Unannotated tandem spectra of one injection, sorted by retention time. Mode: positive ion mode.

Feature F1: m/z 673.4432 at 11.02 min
[369.206,999]; [673.447,885]; [370.207,270]; [671.434,177]; [371.211,151]; [187.140,104]; [147.109,102]; [418.203,102]; [636.746,101]; [210.912,89]; [226.952,89]; [265.268,89]; [397.279,89]; [190.057,88]; [357.182,86]; [437.159,86]; [657.722,84]; [668.840,84]; [669.473,84]; [295.736,82]; [305.157,80]; [657.434,80]; [659.633,80]; [670.443,80]; [243.947,78]; [292.960,78]; [299.234,78]; [288.143,76]; [340.150,76]; [457.328,76]; [671.551,76]; [158.014,75]; [200.948,75]; [473.835,75]; [653.625,75]; [136.112,73]

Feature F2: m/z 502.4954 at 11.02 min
[502.495,999]; [226.953,147]; [485.499,92]; [486.394,92]; [436.942,87]; [263.162,83]; [387.087,83]; [475.899,78]; [329.802,76]; [499.406,75]; [296.123,73]; [347.364,73]; [459.309,73]; [293.144,71]; [305.240,69]; [368.088,69]; [500.373,66]; [459.096,64]; [461.051,64]; [222.151,62]; [227.949,62]; [320.865,62]; [500.327,62]; [388.843,60]; [184.886,59]; [499.360,59]; [405.333,57]; [363.933,44]; [362.925,43]

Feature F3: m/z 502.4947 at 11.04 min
[502.496,999]; [320.865,128]; [184.888,125]; [164.122,96]; [162.938,79]; [228.958,79]; [500.787,77]; [183.203,72]; [158.994,71]; [388.861,69]; [252.882,68]; [500.951,66]; [461.338,65]; [500.386,65]; [226.957,63]; [389.369,63]; [251.144,61]; [388.357,61]; [456.843,61]; [182.885,58]; [339.080,58]; [386.851,58]; [341.392,57]; [243.948,55]

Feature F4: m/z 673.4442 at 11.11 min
[369.205,999]; [673.444,753]; [370.207,430]; [226.952,63]; [371.211,62]; [315.195,55]; [670.462,54]; [671.435,54]; [671.476,41]; [368.879,38]; [451.042,37]; [669.628,37]; [74.054,35]; [389.237,33]; [671.520,33]; [273.868,32]; [369.103,32]; [383.239,32]; [130.067,31]; [229.092,31]; [284.851,30]; [359.177,30]; [62.085,29]; [235.123,29]; [326.086,29]; [428.254,29]; [541.473,29]; [584.432,29]; [642.938,29]; [172.045,29]; [205.116,29]; [249.817,29]; [255.142,29]; [279.150,29]; [372.215,29]; [532.388,29]

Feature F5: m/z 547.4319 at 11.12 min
[547.426,999]; [545.417,366]; [291.190,255]; [545.361,217]; [226.953,130]; [167.110,128]; [295.182,108]; [448.362,108]; [503.507,108]; [509.540,106]; [510.838,102]; [432.867,100]; [448.859,98]; [297.189,96]; [508.350,94]; [513.208,94]; [121.096,91]; [277.248,91]; [289.181,91]; [335.876,89]; [504.513,89]; [395.242,87]; [350.327,85]; [545.254,81]; [275.266,79]; [218.923,77]; [259.020,77]; [274.174,77]; [184.880,74]; [292.180,74]; [544.562,57]

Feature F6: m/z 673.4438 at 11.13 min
[369.203,999]; [673.442,669]; [370.206,323]; [371.210,43]; [226.946,41]; [669.971,31]; [671.458,26]; [654.437,21]; [670.431,21]; [265.990,20]

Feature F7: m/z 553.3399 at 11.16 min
[497.278,999]; [498.279,299]; [441.209,275]; [550.633,126]; [499.285,95]; [551.387,84]; [487.438,80]; [443.226,73]; [385.897,62]; [226.945,59]; [442.224,58]; [360.430,54]; [520.251,54]; [285.836,53]; [527.064,50]; [551.633,48]; [254.278,47]; [551.326,47]; [314.238,46]; [494.591,46]; [169.087,45]; [372.976,45]; [496.829,45]; [360.075,44]; [356.319,43]; [375.046,43]; [485.359,43]; [282.177,41]; [308.136,41]; [341.127,41]; [543.405,41]; [303.223,40]; [352.894,40]; [383.036,40]; [534.497,40]; [547.053,40]

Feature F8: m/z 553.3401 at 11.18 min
[497.280,999]; [498.281,386]; [441.218,309]; [499.289,127]; [442.221,99]; [550.621,89]; [226.962,79]; [311.299,71]; [551.646,70]; [538.291,65]; [551.417,63]; [443.218,55]; [500.302,55]; [158.970,52]; [257.896,52]; [553.346,52]; [551.363,51]; [169.033,49]; [109.102,45]; [437.280,45]; [442.293,45]; [497.404,45]; [235.236,44]; [452.518,43]; [493.327,43]; [417.710,42]; [217.075,41]; [541.564,41]; [187.149,40]; [197.988,40]; [318.753,40]; [325.091,40]; [498.139,40]; [386.154,40]; [497.438,40]; [515.288,38]

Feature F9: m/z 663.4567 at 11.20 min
[663.460,999]; [661.456,129]; [320.866,75]; [358.268,61]; [393.247,53]; [242.173,52]; [216.922,51]; [661.540,51]; [133.082,49]; [409.998,49]; [659.581,49]; [287.039,47]; [430.902,47]; [512.428,46]; [594.798,46]; [628.037,46]; [83.869,45]; [191.104,45]; [295.185,45]; [226.947,44]; [309.291,44]; [74.102,43]; [200.203,43]; [457.830,43]; [458.857,43]; [243.162,42]; [253.892,42]; [379.155,42]; [389.241,42]; [421.862,42]; [405.330,41]; [453.314,41]; [493.190,41]; [320.796,40]; [337.165,40]; [351.184,40]

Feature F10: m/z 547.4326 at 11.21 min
[547.431,999]; [291.193,110]; [545.366,99]; [545.415,96]; [243.937,86]; [522.068,59]; [311.249,51]; [205.039,50]; [221.116,50]; [493.794,48]; [253.200,47]; [448.305,47]; [249.128,45]; [545.512,44]; [247.290,42]; [446.478,42]; [297.191,41]; [383.226,41]; [371.171,40]; [420.455,40]; [469.325,40]; [107.972,39]; [370.439,39]; [472.357,39]; [511.305,39]; [298.311,38]; [502.500,37]; [364.183,36]; [392.102,36]; [420.504,36]; [263.132,35]; [293.204,35]; [219.123,34]; [545.265,29]; [292.188,28]

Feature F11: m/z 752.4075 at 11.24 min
[709.375,999]; [711.372,560]; [710.380,515]; [712.387,261]; [693.323,118]; [693.360,118]; [749.493,97]; [438.999,92]; [239.121,89]; [243.946,89]; [399.263,89]; [633.839,89]; [750.544,89]; [99.046,87]; [226.947,87]; [353.203,82]; [694.349,81]; [419.231,79]; [375.219,77]; [489.790,77]; [150.121,76]; [485.176,76]; [535.250,74]; [696.342,74]; [242.079,73]; [416.782,73]; [654.311,73]; [655.318,73]; [153.045,71]; [158.958,71]; [273.199,71]; [303.156,71]; [750.418,71]; [596.748,69]; [737.736,69]; [749.197,69]

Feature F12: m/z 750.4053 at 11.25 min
[709.376,999]; [711.377,648]; [710.382,461]; [712.376,369]; [305.866,114]; [713.390,104]; [226.951,100]; [748.583,86]; [151.079,82]; [430.897,82]; [315.194,76]; [696.353,72]; [483.394,70]; [594.878,70]; [206.950,69]; [695.328,69]; [269.968,68]; [362.923,68]; [324.143,66]; [146.109,65]; [381.195,65]; [608.248,65]; [693.355,65]; [227.948,63]; [565.986,63]; [174.933,62]; [425.367,61]; [620.407,61]; [746.528,61]; [437.191,59]; [447.707,59]; [627.397,59]; [652.687,59]; [428.307,58]; [495.551,58]; [679.472,58]

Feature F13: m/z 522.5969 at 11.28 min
[522.592,999]; [520.591,120]; [270.312,62]; [184.888,59]; [347.293,47]; [520.396,46]; [518.293,43]; [388.147,42]; [479.321,41]; [320.852,38]; [357.138,37]; [436.780,37]; [481.349,37]; [337.866,36]; [362.924,35]; [479.268,35]; [324.692,34]; [155.182,33]; [454.140,33]; [278.142,32]; [155.108,31]; [264.192,31]; [519.633,31]; [520.294,31]; [520.439,31]; [303.198,30]; [446.415,30]; [520.509,30]

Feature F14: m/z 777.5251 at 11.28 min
[777.525,999]; [226.951,188]; [430.906,166]; [293.143,142]; [437.191,130]; [585.364,122]; [445.104,120]; [714.468,113]; [147.144,105]; [301.900,105]; [762.225,99]; [472.928,97]; [773.505,97]; [472.867,95]; [244.087,93]; [341.200,91]; [579.513,91]; [284.814,89]; [132.864,87]; [251.155,87]; [259.157,87]; [214.172,85]; [772.734,85]; [265.118,83]; [361.337,83]; [435.242,81]; [478.288,81]; [749.629,81]; [774.878,81]; [775.497,81]; [409.227,79]; [494.537,79]; [645.902,79]; [118.900,77]; [523.597,77]; [626.470,77]

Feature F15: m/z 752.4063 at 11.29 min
[709.378,999]; [711.378,695]; [710.376,414]; [712.376,298]; [749.512,179]; [750.512,155]; [693.342,106]; [226.947,70]; [695.345,60]; [713.389,60]; [656.634,58]; [710.229,52]; [631.747,51]; [206.077,50]; [674.269,50]; [697.326,50]; [625.534,49]; [310.916,48]; [364.187,47]; [584.315,47]; [175.154,46]; [469.301,46]; [574.833,45]; [619.412,45]; [738.419,45]; [305.173,44]; [558.135,44]; [750.403,43]; [362.940,42]; [538.918,42]; [689.533,42]; [296.845,41]; [542.361,41]; [709.466,41]; [294.946,40]; [465.208,40]

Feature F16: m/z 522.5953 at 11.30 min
[522.596,999]; [520.576,163]; [468.351,55]; [520.314,51]; [519.821,46]; [184.892,44]; [270.313,43]; [389.097,43]; [396.243,43]; [151.145,41]; [476.267,41]; [479.260,41]; [272.229,40]; [470.356,40]; [488.312,39]; [442.325,38]; [190.902,37]; [150.087,36]; [172.107,36]; [216.099,36]; [268.294,36]; [414.065,36]; [463.206,36]; [487.956,36]; [292.367,34]; [271.317,33]; [518.332,33]; [520.277,33]; [250.978,32]; [323.191,32]; [433.690,32]; [387.132,31]; [132.981,31]; [361.121,31]; [436.983,31]; [476.471,31]

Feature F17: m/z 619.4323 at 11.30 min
[619.432,999]; [369.206,307]; [617.434,293]; [616.455,161]; [283.251,113]; [335.259,99]; [615.457,99]; [379.918,97]; [242.293,95]; [580.316,95]; [562.276,93]; [152.986,91]; [342.186,91]; [319.231,89]; [301.212,87]; [341.230,87]; [505.346,87]; [491.321,85]; [605.738,85]; [435.882,83]; [551.427,83]; [584.853,83]; [105.079,81]; [337.168,81]; [337.285,81]; [586.867,81]; [263.116,79]; [327.168,79]; [363.212,79]; [399.247,79]; [424.677,79]; [421.305,77]; [448.533,77]; [617.333,77]; [605.468,75]; [616.561,75]

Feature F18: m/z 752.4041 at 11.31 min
[709.376,999]; [711.373,715]; [710.380,562]; [712.375,358]; [749.506,137]; [655.300,94]; [750.517,87]; [695.347,76]; [696.349,73]; [713.386,63]; [447.907,62]; [709.136,62]; [752.395,57]; [693.336,55]; [322.240,53]; [236.840,51]; [708.623,50]; [190.122,49]; [224.127,48]; [263.116,48]; [521.304,47]; [562.219,47]; [708.316,47]; [264.124,46]; [347.133,45]; [677.305,45]; [713.692,45]; [653.328,45]; [265.192,44]; [359.357,44]; [710.525,44]; [720.643,44]; [401.222,43]; [707.696,43]; [555.004,42]; [146.120,41]

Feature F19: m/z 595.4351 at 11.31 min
[595.435,999]; [369.202,968]; [226.949,924]; [593.408,583]; [341.211,552]; [343.235,540]; [339.185,497]; [593.464,459]; [184.886,416]; [340.200,354]; [245.161,317]; [163.828,310]; [181.885,304]; [337.190,304]; [460.878,298]; [110.056,292]; [317.286,292]; [580.462,292]; [593.363,285]; [366.233,279]; [370.274,279]; [451.150,279]; [562.333,279]; [588.580,279]; [592.460,279]; [149.123,273]; [294.262,273]; [185.890,267]; [345.219,267]; [158.956,261]; [159.116,254]; [292.268,254]; [365.240,254]; [370.215,254]; [456.816,254]; [179.138,248]

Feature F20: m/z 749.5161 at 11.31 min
[709.377,999]; [711.377,697]; [710.385,690]; [749.524,154]; [712.390,100]; [693.348,99]; [745.546,77]; [696.344,67]; [471.223,63]; [746.531,62]; [694.367,59]; [747.527,59]; [226.951,56]; [709.545,51]; [447.907,49]; [676.151,48]; [175.967,47]; [207.116,47]; [713.382,46]; [353.181,43]; [300.022,43]; [695.354,43]; [693.307,42]; [711.100,42]; [362.925,41]; [421.198,41]; [632.462,41]; [694.321,39]; [151.147,38]; [163.113,38]; [120.984,37]; [347.218,37]; [421.881,37]; [427.175,37]; [448.917,37]; [719.905,37]

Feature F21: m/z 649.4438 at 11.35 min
[649.444,999]; [369.203,846]; [370.205,397]; [647.436,245]; [158.963,138]; [226.951,103]; [379.917,86]; [347.219,75]; [348.230,75]; [209.119,73]; [355.187,72]; [299.168,71]; [207.136,70]; [369.119,67]; [371.211,67]; [184.130,64]; [438.483,61]; [139.060,60]; [175.105,60]; [369.287,60]; [473.063,59]; [343.221,58]; [370.255,58]; [399.022,58]; [125.065,57]; [480.202,57]; [378.891,54]; [226.760,53]; [362.249,53]; [629.429,53]; [646.432,53]; [147.075,52]; [208.904,52]; [369.150,52]; [374.295,52]; [400.689,52]

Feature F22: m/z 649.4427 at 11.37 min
[369.204,999]; [649.446,699]; [370.206,244]; [371.211,75]; [226.958,67]; [347.222,56]; [447.904,35]; [348.207,31]; [317.206,30]; [647.440,27]; [339.189,26]; [147.114,25]; [372.813,23]; [362.936,23]

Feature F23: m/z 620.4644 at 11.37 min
[620.466,999]; [369.201,247]; [618.422,118]; [618.467,116]; [617.476,94]; [617.420,91]; [581.351,88]; [341.208,79]; [232.133,69]; [354.092,68]; [618.919,66]; [218.120,63]; [161.134,62]; [482.758,61]; [582.341,60]; [341.253,57]; [211.207,56]; [243.951,56]; [355.190,56]; [225.280,55]; [228.141,55]; [553.399,55]; [577.300,55]; [580.321,55]; [607.917,55]; [124.075,54]; [140.145,54]; [226.962,54]; [465.221,54]; [571.419,54]; [98.068,52]; [208.071,52]; [284.922,52]; [439.076,52]; [461.308,52]; [519.371,52]

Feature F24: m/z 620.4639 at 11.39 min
[620.464,999]; [369.202,284]; [618.428,78]; [340.367,73]; [617.478,73]; [311.293,53]; [618.275,48]; [606.470,46]; [245.161,44]; [207.096,43]; [605.461,43]; [113.062,42]; [140.143,42]; [158.969,41]; [268.170,41]; [610.407,40]; [343.222,39]; [130.153,38]; [403.467,38]; [409.293,38]; [295.151,37]; [341.213,37]; [405.421,37]; [549.382,37]; [580.294,37]; [352.805,36]; [362.288,36]; [543.819,36]; [107.968,35]; [279.992,35]; [301.210,35]; [523.599,35]; [552.327,35]; [106.965,34]; [109.100,34]; [366.242,34]

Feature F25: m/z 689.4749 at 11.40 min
[689.474,999]; [226.952,150]; [620.462,111]; [686.434,103]; [621.472,81]; [687.587,76]; [687.477,72]; [417.324,66]; [686.116,66]; [371.268,65]; [493.827,63]; [97.097,60]; [271.131,60]; [685.415,59]; [356.222,57]; [396.256,56]; [494.557,56]; [347.237,55]; [618.439,55]; [491.102,53]; [229.086,51]; [555.972,51]; [272.197,50]; [686.375,50]; [675.582,49]; [349.207,48]; [348.210,47]; [468.939,47]; [508.584,47]; [570.895,47]; [687.521,47]; [218.006,46]; [253.869,46]; [413.263,46]; [549.393,46]; [627.409,46]

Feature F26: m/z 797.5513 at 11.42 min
[797.547,999]; [388.848,145]; [430.913,133]; [226.944,125]; [268.989,105]; [344.222,105]; [325.027,102]; [136.116,100]; [217.119,100]; [153.097,93]; [173.015,88]; [499.353,83]; [501.405,83]; [156.850,82]; [524.825,82]; [294.946,80]; [447.907,80]; [726.383,78]; [754.367,77]; [118.120,75]; [158.965,73]; [307.159,73]; [793.670,73]; [498.924,72]; [547.417,72]; [565.236,72]; [599.423,70]; [725.396,70]; [144.121,68]; [335.187,68]; [145.102,67]; [301.206,67]; [339.200,67]; [431.924,67]; [604.736,67]; [728.073,67]

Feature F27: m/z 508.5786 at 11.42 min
[508.578,999]; [256.259,176]; [270.307,112]; [226.955,101]; [242.290,94]; [353.283,94]; [449.336,92]; [437.205,87]; [268.973,85]; [475.296,85]; [256.297,84]; [372.154,78]; [178.104,77]; [505.370,73]; [171.018,71]; [371.163,71]; [254.171,70]; [350.811,70]; [372.972,70]; [505.431,70]; [329.239,68]; [465.285,68]; [285.285,66]; [506.418,65]; [161.873,63]; [277.218,63]; [506.480,61]; [470.336,58]; [470.863,58]; [373.178,54]; [505.316,52]

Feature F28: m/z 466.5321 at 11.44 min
[466.531,999]; [226.955,81]; [242.263,69]; [240.263,64]; [199.092,59]; [329.249,57]; [444.849,49]; [153.156,48]; [386.311,48]; [464.531,48]; [432.875,47]; [176.879,46]; [403.915,46]; [464.501,46]; [232.196,44]; [243.202,44]; [358.125,44]; [464.287,44]; [352.785,43]; [455.159,43]; [243.944,41]

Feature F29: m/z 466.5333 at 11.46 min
[466.532,999]; [463.400,103]; [428.217,93]; [333.357,85]; [353.272,84]; [193.134,82]; [158.966,70]; [296.973,70]; [242.284,68]; [191.935,66]; [194.009,66]; [381.286,63]; [226.945,62]; [401.188,58]; [215.214,57]; [252.878,57]; [329.137,57]; [216.108,55]; [329.242,52]; [464.532,52]

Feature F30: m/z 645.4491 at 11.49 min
[645.447,999]; [369.203,192]; [642.419,69]; [341.212,61]; [174.119,59]; [412.031,59]; [643.482,58]; [643.589,58]; [611.563,53]; [234.888,49]; [469.323,49]; [509.778,49]; [135.044,48]; [198.089,48]; [188.089,47]; [432.963,47]; [519.844,47]; [416.292,45]; [268.960,45]; [407.330,45]; [643.387,45]; [273.193,44]; [311.152,43]; [347.190,43]; [347.223,43]; [306.159,42]; [263.779,41]; [265.187,41]; [336.252,41]; [340.341,41]; [367.977,41]; [529.384,41]; [642.368,40]; [278.698,39]; [366.414,39]; [385.788,39]

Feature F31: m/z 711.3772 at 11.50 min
[709.500,999]; [646.453,144]; [145.105,134]; [357.215,127]; [711.373,127]; [698.427,125]; [160.133,118]; [309.228,118]; [267.171,116]; [361.164,112]; [521.279,112]; [357.241,108]; [107.043,105]; [186.784,103]; [373.215,103]; [459.215,103]; [646.485,99]; [689.551,99]; [300.171,97]; [530.924,97]; [207.096,95]; [362.280,95]; [376.270,93]; [237.172,88]; [288.853,88]; [303.366,88]; [372.150,88]; [380.373,88]; [457.213,86]; [682.352,86]; [205.050,84]; [226.955,84]; [264.122,84]; [388.219,84]; [641.430,84]; [408.943,82]

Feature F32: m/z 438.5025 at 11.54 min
[438.503,999]; [371.167,109]; [436.268,84]; [297.752,81]; [214.251,77]; [95.085,75]; [212.237,75]; [371.133,72]; [235.040,69]; [226.949,65]; [370.877,65]; [355.238,64]; [242.278,62]; [51.990,61]; [390.233,61]; [329.245,59]; [353.208,59]; [303.216,58]; [305.668,58]; [327.201,56]; [436.444,56]; [387.153,53]

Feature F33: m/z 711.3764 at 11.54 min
[709.497,999]; [597.368,122]; [647.505,84]; [358.249,76]; [359.253,71]; [583.436,70]; [336.840,68]; [646.521,68]; [175.147,61]; [638.429,60]; [392.194,58]; [655.534,58]; [235.129,57]; [709.807,57]; [291.157,56]; [361.273,55]; [405.240,55]; [487.276,55]; [509.135,55]; [551.999,55]; [299.199,53]; [399.225,53]; [456.834,52]; [131.065,51]; [277.105,51]; [327.183,51]; [362.943,51]; [624.163,51]; [627.698,51]; [629.494,51]; [707.576,51]; [434.177,49]; [709.676,49]; [220.215,48]; [301.210,48]; [430.374,48]

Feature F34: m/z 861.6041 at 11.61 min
[861.604,999]; [466.532,426]; [467.543,309]; [394.402,138]; [601.401,134]; [226.951,123]; [494.560,120]; [158.968,84]; [858.566,81]; [319.221,74]; [547.364,72]; [857.646,72]; [395.401,70]; [318.003,65]; [340.215,65]; [715.448,65]; [858.993,65]; [362.916,64]; [547.280,64]; [592.125,63]; [733.452,63]; [305.153,61]; [600.518,61]; [397.171,59]; [447.286,59]; [769.562,59]; [235.128,57]; [252.883,57]; [313.222,57]; [369.317,57]; [503.286,57]; [802.532,57]; [235.162,56]; [370.155,56]; [531.955,56]; [603.330,56]

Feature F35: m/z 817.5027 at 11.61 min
[749.512,999]; [750.517,335]; [750.531,238]; [495.295,208]; [158.963,132]; [496.293,125]; [751.487,103]; [747.228,101]; [430.922,92]; [751.539,91]; [226.945,89]; [813.592,87]; [682.464,83]; [746.260,80]; [299.078,74]; [254.008,72]; [542.551,68]; [344.195,66]; [427.483,66]; [242.925,63]; [650.493,59]; [137.128,57]; [400.171,57]; [497.305,57]; [559.326,57]; [566.901,57]; [631.112,57]; [423.256,56]; [326.211,55]; [184.879,54]; [535.334,54]; [226.176,52]; [548.296,52]; [299.204,51]; [419.334,51]; [447.893,51]

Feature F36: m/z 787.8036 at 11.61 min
[394.403,999]; [395.403,488]; [226.949,122]; [335.190,88]; [394.193,73]; [785.556,73]; [163.904,72]; [245.245,72]; [255.242,65]; [417.388,65]; [243.931,64]; [386.166,64]; [518.278,64]; [131.863,60]; [651.889,60]; [135.910,59]; [334.742,59]; [265.968,58]; [130.164,56]; [301.197,56]; [290.196,55]; [393.281,55]; [717.547,55]; [235.058,52]; [379.852,52]; [567.238,52]; [615.441,52]; [335.686,51]; [425.211,51]; [749.760,51]; [418.385,50]; [474.340,50]; [509.202,50]; [685.400,50]; [784.502,50]; [784.747,50]

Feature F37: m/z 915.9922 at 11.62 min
[522.595,999]; [523.599,244]; [279.196,148]; [749.513,139]; [750.522,124]; [912.659,107]; [471.277,102]; [326.757,94]; [624.315,94]; [371.167,89]; [578.182,87]; [664.347,87]; [865.111,87]; [913.790,87]; [594.311,86]; [102.122,84]; [591.800,84]; [598.413,84]; [226.949,82]; [525.630,82]; [657.986,81]; [109.104,77]; [365.141,77]; [789.966,77]; [117.071,76]; [229.203,76]; [531.221,76]; [283.177,74]; [328.126,74]; [344.147,74]; [524.592,74]; [520.569,73]; [596.273,73]; [886.544,73]; [135.004,71]; [391.377,71]

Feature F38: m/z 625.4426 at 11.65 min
[369.205,999]; [625.444,914]; [370.208,254]; [622.453,168]; [347.225,84]; [623.463,72]; [371.213,51]; [621.459,38]; [142.981,34]; [347.172,34]; [521.329,34]; [169.942,33]; [473.234,32]; [545.664,32]; [605.996,32]; [228.087,31]; [450.755,31]; [557.428,31]; [340.373,31]; [166.142,30]; [174.043,30]; [367.229,30]; [123.055,29]; [373.208,29]; [184.858,28]; [252.878,28]; [623.526,28]; [100.939,27]; [227.157,27]; [257.118,27]; [311.272,27]; [346.264,27]; [156.139,26]; [255.184,26]; [357.260,26]; [368.182,26]

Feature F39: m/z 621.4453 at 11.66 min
[369.203,999]; [621.450,990]; [367.182,133]; [340.354,117]; [370.194,106]; [274.857,97]; [167.922,86]; [618.451,86]; [290.303,83]; [368.975,83]; [311.290,81]; [320.219,80]; [365.221,78]; [370.219,78]; [198.151,77]; [226.941,77]; [105.090,75]; [267.181,75]; [347.228,75]; [368.192,75]; [339.194,73]; [430.371,73]; [554.458,73]; [619.400,73]; [147.121,72]; [265.246,70]; [271.319,70]; [136.107,69]; [227.066,69]; [452.197,69]; [584.346,69]; [197.118,67]; [382.302,67]; [416.947,67]; [126.067,66]; [488.777,66]

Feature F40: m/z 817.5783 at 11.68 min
[817.580,999]; [226.949,139]; [750.522,133]; [749.521,129]; [495.293,106]; [815.510,106]; [498.888,100]; [503.301,96]; [798.041,96]; [430.927,94]; [593.129,94]; [809.053,92]; [419.213,90]; [242.920,88]; [155.063,86]; [367.233,86]; [588.412,86]; [217.116,84]; [485.696,82]; [164.111,80]; [774.685,80]; [801.018,80]; [156.064,78]; [213.143,78]; [544.427,78]; [813.793,78]; [814.406,78]; [213.117,76]; [583.878,76]; [619.488,76]; [695.232,76]; [787.858,76]; [379.915,74]; [362.925,72]; [411.127,72]; [415.286,72]

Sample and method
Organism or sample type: Cyanobacteria
Instrument: maXis
Method: maXis instrument
Study: Cyanobacterial collection Plate31
Keywords: cyanobacteria
Accession: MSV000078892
